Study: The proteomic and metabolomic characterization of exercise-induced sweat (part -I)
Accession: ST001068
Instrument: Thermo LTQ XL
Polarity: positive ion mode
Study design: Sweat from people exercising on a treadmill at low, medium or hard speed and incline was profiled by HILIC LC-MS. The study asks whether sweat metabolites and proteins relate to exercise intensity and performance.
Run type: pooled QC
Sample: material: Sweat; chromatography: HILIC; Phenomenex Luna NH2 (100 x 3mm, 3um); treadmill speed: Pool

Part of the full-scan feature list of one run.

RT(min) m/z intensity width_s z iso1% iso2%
0.03 186.880 1.2e5 2 - - -
0.04 90.055 9.9e4 1 - - -
0.11 73.076 8.3e4 2 - - -
0.12 74.060 1.1e5 6 - - -
0.14 72.081 6.8e4 1 - - -
0.16 73.076 9.3e4 2 - - -
0.24 195.123 1.1e5 3 - - -
0.40 74.060 9.1e4 2 - - -
0.40 116.070 1.2e5 4 - - -
0.43 186.903 7.7e4 1 - - -
0.45 74.060 1.1e5 3 - - -
0.63 209.138 9.7e4 1 - - -
0.67 185.128 1.0e5 2 - - -
0.68 116.070 1.2e5 2 - - -
0.72 409.166 8.7e4 1 - - -
0.89 116.070 1.1e5 2 - - -
0.93 272.259 1.2e5 1 - - -
0.99 212.149 1.2e5 8 - - -
0.99 273.168 1.1e5 2 - - -
1.01 74.060 1.1e5 1 - - -
1.05 74.060 7.9e4 2 - - -
1.07 78.066 7.9e4 2 - - -
1.10 212.149 1.1e5 1 - - -
1.13 74.060 8.6e4 2 - - -
1.14 344.299 1.2e5 3 - - -
1.15 87.091 1.1e5 2 - - -
1.16 212.148 1.2e5 2 - - -
1.17 186.853 9.1e4 1 - - -
1.21 86.096 9.1e4 2 - - -
1.23 90.055 1.1e5 1 - - -
1.23 79.990 9.1e4 4 - - -
1.26 74.060 1.0e5 2 - - -
1.27 90.055 1.1e5 2 - - -
1.33 74.060 9.1e4 1 - - -
1.33 116.070 1.1e5 2 - - -
1.33 118.086 1.1e5 6 - - -
1.36 90.055 9.1e4 1 - - -
1.50 124.086 9.5e4 3 - - -
1.50 72.080 8.3e4 1 - - -
1.51 116.070 1.0e5 2 - - -
1.63 104.107 1.2e5 2 - - -
1.66 75.100 9.2e4 2 - - -
1.66 124.087 1.1e5 1 - - -
1.71 116.070 1.2e5 2 - - -
1.80 124.086 9.0e4 1 - - -
1.83 74.060 1.1e5 2 - - -
1.93 74.060 9.6e4 1 - - -
1.95 124.087 9.5e4 1 - - -
1.99 217.104 1.1e5 3 - - -
1.99 74.060 1.0e5 3 - - -
2.03 75.100 8.0e4 2 - - -
2.04 104.107 9.6e4 1 - - -
2.08 116.070 1.2e5 6 - - -
2.16 74.060 1.1e5 3 - - -
2.19 87.092 1.1e5 2 - - -
2.19 104.107 1.1e5 2 - - -
2.23 217.106 1.2e5 1 - - -
2.24 74.060 1.1e5 3 - - -
2.24 76.076 1.1e5 2 - - -
2.25 86.096 9.3e4 4 - - -
2.26 116.071 1.1e5 3 - - -
2.35 90.091 1.1e5 5 - - -
2.35 124.087 9.9e4 1 - - -
2.37 195.123 1.1e5 4 - - -
2.43 409.151 1.2e5 1 - - -
2.48 124.087 1.2e5 10 - - -
2.48 195.122 1.2e5 5 - - -
2.51 116.070 1.1e5 3 - - -
2.51 217.104 8.5e4 2 - - -
2.51 186.878 1.1e5 1 - - -
2.52 90.091 1.1e5 4 - - -
2.55 116.070 8.7e4 1 - - -
2.56 195.123 9.6e4 2 - - -
2.59 87.091 1.1e5 4 - - -
2.63 74.060 7.9e4 1 - - -
2.65 87.092 1.0e5 1 - - -
2.65 140.068 1.2e5 1 - - -
2.68 427.164 1.2e5 1 - - -
2.81 353.122 9.9e4 1 - - -
2.85 61.039 1.1e5 4 - - -
2.90 90.055 1.1e5 2 - - -
2.95 74.060 8.3e4 1 - - -
2.99 195.122 1.1e5 1 - - -
3.04 61.039 1.0e5 5 - - -
3.06 139.050 1.1e5 2 - - -
3.06 90.091 8.9e4 1 - - -
3.11 116.070 1.1e5 10 - - -
3.12 139.050 1.1e5 1 - - -
3.14 74.060 1.0e5 2 - - -
3.18 195.122 9.4e4 1 - - -
3.20 116.070 1.2e5 2 - - -
3.29 74.060 1.1e5 3 - - -
3.31 61.039 9.1e4 1 - - -
3.34 115.086 1.0e5 1 - - -
3.35 74.060 8.1e4 1 - - -
3.35 195.123 1.0e5 2 - - -
3.35 139.050 9.2e4 2 - - -
3.35 87.091 1.2e5 5 - - -
3.35 125.938 1.0e5 1 - - -
3.37 124.086 9.9e4 2 - - -
